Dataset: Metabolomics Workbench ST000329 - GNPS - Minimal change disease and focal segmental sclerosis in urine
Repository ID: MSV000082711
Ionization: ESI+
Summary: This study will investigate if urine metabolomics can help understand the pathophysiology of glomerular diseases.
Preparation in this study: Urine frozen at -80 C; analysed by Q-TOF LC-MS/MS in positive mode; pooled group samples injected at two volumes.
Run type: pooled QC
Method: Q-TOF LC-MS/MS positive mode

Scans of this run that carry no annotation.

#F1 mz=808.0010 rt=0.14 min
808.006 (100), 436.467 (14), 720.937 (13), 644.401 (10), 779.822 (10), 406.332 (8), 545.667 (8), 675.989 (8), 255.016 (8), 481.192 (8)

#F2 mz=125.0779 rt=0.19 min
84.052 (100), 50.321 (34), 81.374 (28), 88.394 (27), 51.324 (27), 93.495 (25), 67.345 (24), 84.828 (24), 65.677 (24), 86.289 (22)

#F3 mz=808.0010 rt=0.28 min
808.004 (100), 444.339 (21), 512.688 (17), 147.808 (11), 559.629 (10), 269.217 (9), 133.080 (8), 668.603 (7), 57.971 (7), 170.978 (7)

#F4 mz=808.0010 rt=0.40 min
700.581 (100), 117.061 (36), 238.825 (30), 552.612 (28), 366.397 (28), 151.928 (27), 109.090 (26), 447.881 (26), 643.570 (25), 702.288 (25)

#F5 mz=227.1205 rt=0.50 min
114.062 (100), 44.046 (33), 86.068 (11)

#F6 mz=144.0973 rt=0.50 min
144.097 (100), 58.061 (87), 84.073 (34), 98.095 (13), 83.047 (8), 42.036 (7), 99.055 (7), 55.056 (6), 102.046 (5), 72.079 (5)

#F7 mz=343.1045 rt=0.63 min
229.036 (100), 343.101 (90), 147.067 (25), 276.145 (16), 167.074 (13), 197.075 (12), 161.078 (11), 67.045 (10), 247.111 (9), 133.051 (9)

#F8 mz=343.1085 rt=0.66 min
229.034 (100), 343.108 (32), 181.021 (16), 231.043 (14), 269.058 (13), 183.075 (7), 181.059 (6), 281.224 (5), 91.047 (5), 328.031 (5)

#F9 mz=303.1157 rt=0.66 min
207.057 (100), 159.037 (86), 195.055 (11), 135.067 (5), 91.049 (4), 202.092 (4), 117.062 (3), 230.134 (3), 207.192 (3), 221.075 (3)

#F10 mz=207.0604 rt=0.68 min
103.051 (100), 91.050 (84), 159.039 (84), 77.035 (48), 131.045 (26), 65.035 (11), 123.076 (9), 117.029 (6), 105.030 (5), 159.136 (4)

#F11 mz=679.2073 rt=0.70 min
359.080 (100), 679.211 (64), 565.130 (12), 315.084 (4), 233.008 (3), 360.091 (3), 359.005 (2), 359.268 (2)

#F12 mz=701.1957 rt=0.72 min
381.068 (100), 343.110 (21), 359.208 (5), 359.094 (5), 60.080 (5), 365.082 (4), 76.904 (3), 343.169 (3), 358.269 (3), 381.244 (3)
